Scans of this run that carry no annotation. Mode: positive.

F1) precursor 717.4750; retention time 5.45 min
msms <- data.frame(mz = c(618.497),
  rel_int = c(100))

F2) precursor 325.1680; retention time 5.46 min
msms <- data.frame(mz = c(91.054, 91.059, 107.043, 111.048, 114.094, 119.087, 130.071, 139.073, 146.062, 147.055, 148.115, 163.156, 165.139, 193.086, 219.094, 225.104, 225.117, 243.117, 265.097, 279.203, 280.130, 283.097),
  rel_int = c(26, 18, 17, 25, 50, 23, 30, 46, 22, 17, 35, 19, 17, 20, 18, 100, 27, 24, 17, 20, 17, 21))

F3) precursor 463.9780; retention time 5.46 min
msms <- data.frame(mz = c(114.093, 155.130, 155.138, 162.125, 196.169, 196.176, 209.164, 210.151, 213.188, 220.191, 224.131, 268.212, 268.219, 322.251, 323.231, 330.268, 340.260, 341.244, 389.802, 389.820, 435.334, 439.365),
  rel_int = c(100, 13, 24, 17, 48, 17, 15, 43, 12, 13, 12, 21, 12, 18, 19, 13, 21, 13, 12, 12, 29, 21))

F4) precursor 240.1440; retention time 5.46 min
msms <- data.frame(mz = c(184.112, 185.121, 196.108, 196.121, 197.122, 210.127, 211.124, 211.135, 212.144, 224.144, 225.152, 226.149),
  rel_int = c(59, 15, 7, 5, 6, 96, 8, 21, 9, 47, 100, 6))

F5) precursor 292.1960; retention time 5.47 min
msms <- data.frame(mz = c(120.081, 163.136, 246.223, 274.216, 275.210, 275.222),
  rel_int = c(7, 3, 17, 100, 4, 14))

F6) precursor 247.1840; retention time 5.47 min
msms <- data.frame(mz = c(81.070, 83.060, 83.066, 84.046, 91.057, 106.078, 125.066, 136.084, 141.084, 146.892, 147.081, 148.075, 148.084, 165.028, 165.139, 166.089, 166.142, 166.147, 201.070, 204.085, 231.094, 233.095),
  rel_int = c(4, 74, 57, 5, 4, 9, 5, 8, 6, 5, 7, 17, 6, 5, 100, 49, 7, 15, 5, 5, 6, 4))

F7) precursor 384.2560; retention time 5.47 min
msms <- data.frame(mz = c(70.070, 100.114, 114.093, 115.096, 121.102, 166.119, 166.134, 195.103, 195.150, 196.167, 196.177, 209.165, 210.147, 220.187, 227.181, 228.160, 253.110, 264.078, 266.209, 284.187, 309.251, 384.256),
  rel_int = c(5, 19, 100, 6, 8, 8, 7, 7, 5, 14, 11, 6, 14, 5, 6, 7, 9, 5, 10, 7, 5, 7))

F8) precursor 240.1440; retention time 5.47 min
msms <- data.frame(mz = c(98.098, 184.114, 185.118, 197.123, 210.129, 211.134, 212.145, 224.138, 224.149, 225.150, 226.151, 226.160),
  rel_int = c(4, 19, 6, 4, 100, 13, 4, 19, 16, 87, 4, 5))

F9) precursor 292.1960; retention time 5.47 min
msms <- data.frame(mz = c(120.079, 148.116, 163.137, 176.147, 190.158, 246.222, 274.217, 275.222),
  rel_int = c(6, 2, 4, 2, 2, 12, 100, 15))

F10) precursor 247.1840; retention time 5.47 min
msms <- data.frame(mz = c(83.060, 95.088, 103.053, 104.052, 106.060, 110.080, 119.089, 133.094, 133.110, 148.061, 148.083, 165.141, 166.085, 194.070, 201.074, 204.082, 217.090, 219.104, 230.193, 231.108, 232.123, 233.123),
  rel_int = c(100, 12, 7, 6, 8, 6, 9, 8, 10, 7, 13, 74, 17, 7, 8, 9, 8, 11, 6, 10, 10, 8))

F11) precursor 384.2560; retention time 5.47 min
msms <- data.frame(mz = c(100.112, 114.092, 114.099, 115.095, 121.112, 124.084, 137.062, 138.132, 148.130, 166.119, 166.127, 181.053, 182.155, 196.172, 209.175, 210.147, 211.157, 213.192, 227.179, 283.166, 340.259, 384.262),
  rel_int = c(9, 100, 25, 9, 6, 4, 4, 7, 3, 4, 4, 5, 4, 14, 4, 6, 4, 6, 6, 4, 8, 7))

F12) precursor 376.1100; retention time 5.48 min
msms <- data.frame(mz = c(87.046, 121.032, 133.028, 149.024, 150.025, 189.055, 190.059, 191.073, 207.067, 247.100, 260.055, 318.099, 319.092, 319.103),
  rel_int = c(3, 3, 5, 100, 2, 17, 4, 9, 19, 3, 4, 41, 2, 4))

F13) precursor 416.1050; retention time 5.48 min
msms <- data.frame(mz = c(100.112, 114.096, 130.075, 149.027, 160.076, 168.136, 189.051, 192.062, 207.060, 207.070, 207.141, 208.075, 210.146, 210.155, 265.109, 266.108, 266.119, 315.135, 317.201, 343.308, 358.088, 360.108),
  rel_int = c(3, 5, 3, 15, 6, 3, 10, 9, 25, 21, 4, 8, 3, 5, 100, 14, 4, 4, 3, 3, 19, 3))

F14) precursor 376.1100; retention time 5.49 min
msms <- data.frame(mz = c(133.026, 133.034, 149.024, 150.029, 160.083, 189.055, 191.068, 191.077, 207.065, 247.098, 260.054, 318.098, 319.097),
  rel_int = c(2, 5, 100, 5, 2, 31, 3, 4, 15, 3, 8, 42, 3))

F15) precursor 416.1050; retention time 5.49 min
msms <- data.frame(mz = c(114.095, 149.024, 189.058, 192.063, 192.070, 207.065, 208.124, 228.162, 265.109, 266.108, 267.103, 268.113, 330.236, 334.200, 337.091, 340.139, 342.181, 358.106, 359.097, 402.294),
  rel_int = c(4, 10, 2, 2, 3, 36, 3, 2, 100, 9, 2, 3, 2, 3, 2, 2, 3, 5, 2, 2))

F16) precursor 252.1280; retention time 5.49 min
msms <- data.frame(mz = c(91.051, 105.070, 109.065, 123.081, 125.063, 142.074, 146.900, 152.095, 171.092, 174.135, 194.099, 195.110, 206.077, 209.118, 209.129, 210.127, 223.139, 236.143, 236.157, 237.045, 237.146, 238.149),
  rel_int = c(22, 22, 23, 28, 25, 30, 21, 21, 20, 36, 24, 21, 21, 48, 56, 45, 28, 100, 25, 22, 31, 22))

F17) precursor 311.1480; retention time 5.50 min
msms <- data.frame(mz = c(113.017, 134.098, 169.070, 193.081, 211.090, 212.093, 229.100, 230.104, 293.164),
  rel_int = c(22, 2, 2, 2, 100, 7, 53, 4, 2))

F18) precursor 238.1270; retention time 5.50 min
msms <- data.frame(mz = c(117.067, 119.084, 182.095, 195.100, 196.113, 208.111, 208.125, 209.126, 222.128, 223.134, 224.144, 236.142),
  rel_int = c(2, 2, 5, 2, 10, 16, 4, 5, 100, 78, 12, 2))

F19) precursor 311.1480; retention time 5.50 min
msms <- data.frame(mz = c(113.017, 193.081, 211.090, 212.094, 229.100, 230.103, 293.174),
  rel_int = c(23, 3, 100, 8, 59, 4, 2))

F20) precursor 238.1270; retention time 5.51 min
msms <- data.frame(mz = c(95.089, 106.064, 180.085, 194.098, 195.106, 208.112, 209.117, 209.125, 222.128, 223.135, 224.132, 224.144),
  rel_int = c(2, 2, 4, 4, 8, 30, 6, 2, 100, 71, 2, 5))

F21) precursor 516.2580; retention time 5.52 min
msms <- data.frame(mz = c(516.281, 516.346),
  rel_int = c(100, 1))

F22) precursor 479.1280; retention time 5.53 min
msms <- data.frame(mz = c(114.091, 149.023, 152.057, 179.044, 189.051, 207.065, 229.050, 255.087, 265.107, 266.110, 267.129, 305.094, 305.107, 306.121, 320.199, 333.209, 366.203, 367.205, 375.105, 403.100, 421.114, 462.275),
  rel_int = c(2, 7, 4, 3, 4, 23, 12, 4, 100, 11, 3, 6, 5, 3, 2, 3, 25, 2, 9, 4, 4, 2))

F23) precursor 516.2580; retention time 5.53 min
msms <- data.frame(mz = c(114.093, 146.066, 229.168),
  rel_int = c(100, 93, 97))

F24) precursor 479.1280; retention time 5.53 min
msms <- data.frame(mz = c(149.021, 149.029, 169.044, 179.041, 189.059, 207.066, 215.059, 229.050, 265.108, 266.110, 266.124, 267.129, 305.090, 305.105, 320.200, 351.271, 366.190, 366.207, 375.102, 375.117, 421.116, 462.280),
  rel_int = c(7, 6, 3, 5, 3, 29, 5, 9, 100, 8, 6, 4, 3, 8, 6, 4, 4, 18, 5, 6, 9, 3))

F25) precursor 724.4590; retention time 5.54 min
msms <- data.frame(mz = c(89.061, 133.085, 133.093, 134.094, 177.112, 177.122, 187.135, 219.126, 231.157, 264.177, 275.189, 275.199, 319.210, 320.219, 385.210, 443.055, 513.338, 636.981, 702.487, 707.443, 708.451, 724.449),
  rel_int = c(25, 55, 42, 16, 68, 10, 33, 11, 27, 13, 13, 16, 9, 13, 10, 12, 11, 8, 9, 100, 39, 49))

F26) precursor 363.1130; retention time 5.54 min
msms <- data.frame(mz = c(91.053, 99.045, 103.064, 104.110, 141.100, 146.066, 157.082, 158.074, 171.008, 201.069, 239.084, 247.064, 254.249, 258.111, 260.110, 265.154, 265.222, 277.147, 280.223, 303.112, 305.100, 309.099),
  rel_int = c(19, 20, 19, 17, 14, 15, 56, 16, 14, 22, 25, 100, 29, 14, 13, 16, 15, 15, 13, 12, 29, 13))

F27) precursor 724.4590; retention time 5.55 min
msms <- data.frame(mz = c(133.086, 133.098, 177.112, 187.137, 221.147, 229.136, 275.187, 283.182, 289.103, 319.203, 407.272, 457.260, 499.268, 528.264, 604.342, 620.401, 636.484, 692.507, 707.443, 708.439, 708.456, 708.490),
  rel_int = c(100, 27, 45, 25, 9, 11, 19, 9, 13, 12, 15, 12, 11, 10, 10, 10, 11, 19, 95, 22, 43, 32))

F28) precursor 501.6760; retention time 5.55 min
msms <- data.frame(mz = c(111.045, 114.092, 196.168, 213.198, 219.165, 220.186, 268.214, 268.713, 276.728, 322.253, 323.234, 323.247, 324.236, 326.282, 329.922, 333.268, 341.250, 367.199, 403.104, 435.333, 436.342, 442.855),
  rel_int = c(21, 100, 30, 54, 37, 30, 81, 30, 57, 35, 20, 20, 20, 33, 21, 32, 25, 23, 21, 28, 38, 22))

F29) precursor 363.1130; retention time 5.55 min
msms <- data.frame(mz = c(91.057, 99.043, 100.115, 119.085, 119.093, 121.100, 157.086, 159.121, 175.013, 180.072, 229.125, 229.151, 236.165, 247.058, 256.039, 264.097, 272.255, 275.156, 288.211, 305.104, 305.142, 306.124),
  rel_int = c(31, 26, 19, 30, 25, 22, 95, 19, 21, 20, 23, 16, 18, 71, 15, 35, 22, 15, 16, 100, 16, 18))

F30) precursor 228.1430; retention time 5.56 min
msms <- data.frame(mz = c(184.114, 185.124, 186.126, 198.130, 199.136, 200.139, 212.143, 213.150),
  rel_int = c(5, 3, 3, 11, 100, 8, 3, 2))

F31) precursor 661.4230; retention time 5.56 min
msms <- data.frame(mz = c(251.151, 518.843, 602.283, 635.132),
  rel_int = c(54, 60, 52, 100))

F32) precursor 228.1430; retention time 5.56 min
msms <- data.frame(mz = c(184.113, 185.123, 186.124, 198.124, 198.134, 199.136, 200.140, 212.148, 213.151),
  rel_int = c(5, 2, 2, 6, 3, 100, 11, 6, 5))

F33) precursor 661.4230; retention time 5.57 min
msms <- data.frame(mz = c(368.183, 575.840, 632.430),
  rel_int = c(100, 89, 70))

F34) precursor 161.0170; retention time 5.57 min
msms <- data.frame(mz = c(77.040, 78.046, 89.041, 104.050, 105.054, 115.040, 115.047, 116.050, 132.040, 132.048, 133.054, 144.045, 145.046),
  rel_int = c(3, 2, 4, 100, 10, 3, 4, 21, 2, 4, 8, 31, 2))

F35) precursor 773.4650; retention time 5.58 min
msms <- data.frame(mz = c(773.356, 773.451, 773.537, 773.591),
  rel_int = c(1, 100, 2, 1))

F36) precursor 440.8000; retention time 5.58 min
msms <- data.frame(mz = c(70.064, 70.072, 100.111, 112.079, 114.092, 121.106, 155.137, 166.121, 196.171, 209.167, 210.149, 211.155, 213.201, 220.183, 227.173, 228.166, 266.212, 268.214, 309.253, 322.243, 323.233, 435.326),
  rel_int = c(14, 6, 6, 5, 100, 6, 11, 6, 13, 11, 28, 5, 5, 7, 5, 7, 6, 14, 7, 8, 7, 6))

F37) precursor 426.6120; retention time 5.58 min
msms <- data.frame(mz = c(85.077, 100.102, 100.113, 110.066, 114.092, 132.106, 155.129, 160.072, 196.175, 209.164, 210.149, 213.195, 223.092, 224.106, 227.178, 268.216, 303.240, 337.254, 371.182, 381.803, 382.810, 402.338),
  rel_int = c(16, 16, 19, 19, 100, 13, 18, 24, 19, 16, 45, 41, 12, 17, 13, 39, 15, 15, 16, 14, 13, 12))

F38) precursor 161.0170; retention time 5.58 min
msms <- data.frame(mz = c(77.039, 89.039, 104.050, 105.052, 105.060, 115.042, 116.050, 132.046, 133.052, 144.045),
  rel_int = c(6, 5, 100, 3, 4, 4, 24, 6, 4, 26))

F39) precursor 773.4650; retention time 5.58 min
msms <- data.frame(mz = c(773.450, 773.525, 773.573),
  rel_int = c(100, 1, 1))

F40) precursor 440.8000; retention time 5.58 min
msms <- data.frame(mz = c(70.065, 100.116, 114.091, 148.121, 166.126, 196.168, 209.162, 210.153, 213.195, 227.178, 228.164, 229.160, 245.196, 254.212, 266.214, 268.222, 277.232, 283.242, 322.252, 323.236, 378.314, 397.311),
  rel_int = c(11, 8, 100, 11, 15, 9, 13, 29, 14, 7, 27, 7, 9, 11, 18, 12, 7, 7, 11, 7, 8, 15))

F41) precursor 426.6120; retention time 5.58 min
msms <- data.frame(mz = c(100.114, 114.090, 115.096, 143.109, 148.120, 149.034, 169.057, 182.160, 189.171, 196.172, 209.171, 210.146, 213.200, 276.726, 281.216, 324.762, 333.774, 340.250, 352.066, 368.120, 368.238, 397.307),
  rel_int = c(42, 100, 14, 22, 30, 24, 14, 38, 15, 47, 15, 23, 31, 26, 16, 19, 16, 18, 16, 14, 14, 17))

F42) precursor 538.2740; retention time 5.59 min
msms <- data.frame(mz = c(538.295, 538.368),
  rel_int = c(100, 1))

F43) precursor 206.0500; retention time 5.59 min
msms <- data.frame(mz = c(77.042, 91.054, 116.053, 117.059, 117.067, 119.051, 121.028, 128.049, 129.059, 130.063, 130.070, 131.070, 132.046, 133.050, 145.052, 146.058, 146.066, 147.060, 147.073, 149.024, 151.034, 174.059),
  rel_int = c(18, 49, 13, 100, 16, 65, 49, 39, 53, 95, 96, 15, 74, 14, 43, 84, 25, 18, 44, 36, 19, 17))

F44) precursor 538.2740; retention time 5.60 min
msms <- data.frame(mz = c(114.095),
  rel_int = c(100))

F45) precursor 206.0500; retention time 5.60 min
msms <- data.frame(mz = c(91.055, 103.054, 117.058, 118.041, 118.064, 119.050, 121.027, 128.048, 129.059, 130.066, 131.071, 132.047, 145.051, 146.038, 146.059, 147.067, 149.018, 149.025, 151.033, 174.059, 174.067, 176.037),
  rel_int = c(48, 16, 39, 10, 23, 78, 50, 34, 14, 67, 13, 73, 27, 12, 100, 43, 14, 38, 44, 15, 11, 11))

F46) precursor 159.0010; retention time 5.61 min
msms <- data.frame(mz = c(76.032, 90.045, 90.049, 91.050, 91.057, 101.043, 102.048, 103.041, 103.056, 115.056, 117.056, 117.064, 119.088, 128.047, 129.062, 129.072, 129.080, 132.056, 144.048, 144.080, 144.090, 145.053),
  rel_int = c(33, 11, 28, 9, 11, 26, 37, 55, 15, 28, 100, 44, 17, 21, 14, 12, 16, 32, 9, 9, 18, 27))

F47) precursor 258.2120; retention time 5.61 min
msms <- data.frame(mz = c(58.064, 100.113, 101.121, 142.063, 142.159, 143.163),
  rel_int = c(3, 100, 6, 2, 88, 17))

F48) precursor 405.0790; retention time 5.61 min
msms <- data.frame(mz = c(110.076, 112.110, 112.117, 114.094, 128.057, 139.079, 142.064, 146.065, 150.033, 159.033, 174.055, 182.051, 183.055, 186.055, 196.174, 207.067, 213.039, 226.050, 232.061, 302.099, 329.090, 330.098),
  rel_int = c(4, 8, 4, 13, 4, 3, 14, 6, 4, 6, 10, 6, 6, 7, 4, 4, 4, 5, 4, 3, 100, 18))

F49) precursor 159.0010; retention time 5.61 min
msms <- data.frame(mz = c(76.032, 89.034, 89.045, 90.048, 91.053, 101.036, 101.043, 102.045, 103.043, 103.052, 104.046, 115.057, 116.065, 117.053, 117.059, 128.056, 129.054, 129.063, 129.070, 129.078, 131.089, 144.043),
  rel_int = c(15, 7, 6, 17, 7, 6, 7, 29, 24, 8, 6, 17, 9, 27, 100, 20, 17, 16, 10, 8, 9, 8))

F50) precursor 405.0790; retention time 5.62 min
msms <- data.frame(mz = c(112.111, 112.117, 114.090, 142.062, 142.068, 149.034, 159.032, 174.055, 182.044, 182.052, 186.054, 197.179, 208.067, 229.049, 232.051, 260.012, 285.097, 324.766, 329.093, 330.088, 330.103, 376.223),
  rel_int = c(12, 7, 7, 5, 3, 5, 5, 10, 6, 6, 14, 4, 4, 6, 4, 4, 3, 6, 100, 11, 8, 4))

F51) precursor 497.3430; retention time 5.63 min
msms <- data.frame(mz = c(114.092, 114.100, 176.071, 197.175, 212.178, 224.138, 227.170, 228.159, 268.210, 268.719, 273.100, 279.211, 305.091, 307.108, 324.756, 325.257, 333.267, 340.260, 390.301, 425.338, 439.364, 461.144),
  rel_int = c(100, 22, 32, 24, 46, 21, 47, 29, 83, 49, 21, 25, 39, 24, 40, 35, 45, 28, 20, 24, 32, 35))

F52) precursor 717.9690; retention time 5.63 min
msms <- data.frame(mz = c(612.871, 688.286),
  rel_int = c(100, 86))

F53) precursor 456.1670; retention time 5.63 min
msms <- data.frame(mz = c(123.067, 130.065, 224.096, 252.126, 296.115, 297.119, 426.180),
  rel_int = c(4, 10, 15, 4, 100, 10, 2))

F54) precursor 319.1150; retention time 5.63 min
msms <- data.frame(mz = c(115.054, 130.062, 141.089, 147.044, 176.066, 233.079, 244.105, 255.098, 256.100, 256.112, 257.102, 257.114, 258.106, 261.111, 271.088, 272.096, 273.105, 286.113, 287.096, 287.118, 288.125, 289.099),
  rel_int = c(3, 3, 4, 3, 3, 3, 4, 3, 13, 11, 9, 9, 4, 4, 4, 52, 17, 4, 5, 100, 24, 6))

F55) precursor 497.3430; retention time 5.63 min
msms <- data.frame(mz = c(114.091, 114.103, 196.167, 209.159, 210.151, 210.159, 212.172, 220.191, 223.155, 268.216, 268.718, 277.230, 279.206, 297.913, 305.094, 322.248, 323.240, 324.756, 341.241, 368.805, 424.843, 480.225),
  rel_int = c(100, 17, 16, 15, 14, 16, 17, 17, 13, 99, 24, 15, 17, 14, 20, 22, 20, 51, 15, 15, 16, 13))

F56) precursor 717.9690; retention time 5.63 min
msms <- data.frame(mz = c(533.365),
  rel_int = c(100))

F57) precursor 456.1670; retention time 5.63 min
msms <- data.frame(mz = c(108.044, 123.068, 130.065, 130.073, 224.096, 225.100, 252.120, 252.131, 296.116, 297.119, 425.175),
  rel_int = c(3, 3, 12, 2, 16, 3, 4, 3, 100, 13, 3))

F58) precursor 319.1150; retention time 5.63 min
msms <- data.frame(mz = c(95.087, 98.067, 100.115, 113.026, 149.035, 161.104, 166.129, 186.118, 196.125, 255.088, 256.103, 257.102, 258.111, 272.097, 273.114, 287.120, 288.080, 288.118, 288.131, 289.087, 291.124, 309.262),
  rel_int = c(8, 12, 8, 7, 7, 8, 6, 6, 6, 6, 40, 34, 22, 45, 14, 100, 8, 11, 23, 6, 6, 14))

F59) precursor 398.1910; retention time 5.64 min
msms <- data.frame(mz = c(100.112, 105.070, 114.098, 127.086, 159.032, 160.080, 174.055, 174.066, 190.130, 195.059, 207.063, 208.071, 208.079, 210.154, 213.082, 223.144, 252.079, 283.122, 286.145, 348.183, 381.245, 398.192),
  rel_int = c(20, 16, 25, 24, 100, 25, 84, 63, 15, 16, 27, 18, 16, 16, 18, 20, 19, 21, 15, 15, 21, 18))

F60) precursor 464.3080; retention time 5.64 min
msms <- data.frame(mz = c(114.091, 114.099, 136.057, 136.064, 148.122, 155.131, 182.161, 196.166, 196.174, 213.197, 228.158, 242.097, 268.210, 268.721, 285.745, 323.237, 326.290, 333.774, 340.264, 389.811, 439.361, 464.307),
  rel_int = c(100, 32, 24, 30, 18, 17, 28, 22, 30, 30, 24, 18, 18, 21, 15, 17, 17, 15, 18, 29, 22, 24))

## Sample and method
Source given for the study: cover crops
Preparation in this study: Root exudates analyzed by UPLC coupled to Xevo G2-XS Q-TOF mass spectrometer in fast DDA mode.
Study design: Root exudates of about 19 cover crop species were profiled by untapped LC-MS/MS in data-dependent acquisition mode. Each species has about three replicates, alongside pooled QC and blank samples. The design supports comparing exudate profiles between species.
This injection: material: root exudate
Study: CoverCrop RootExudates LCMS/MS DDA
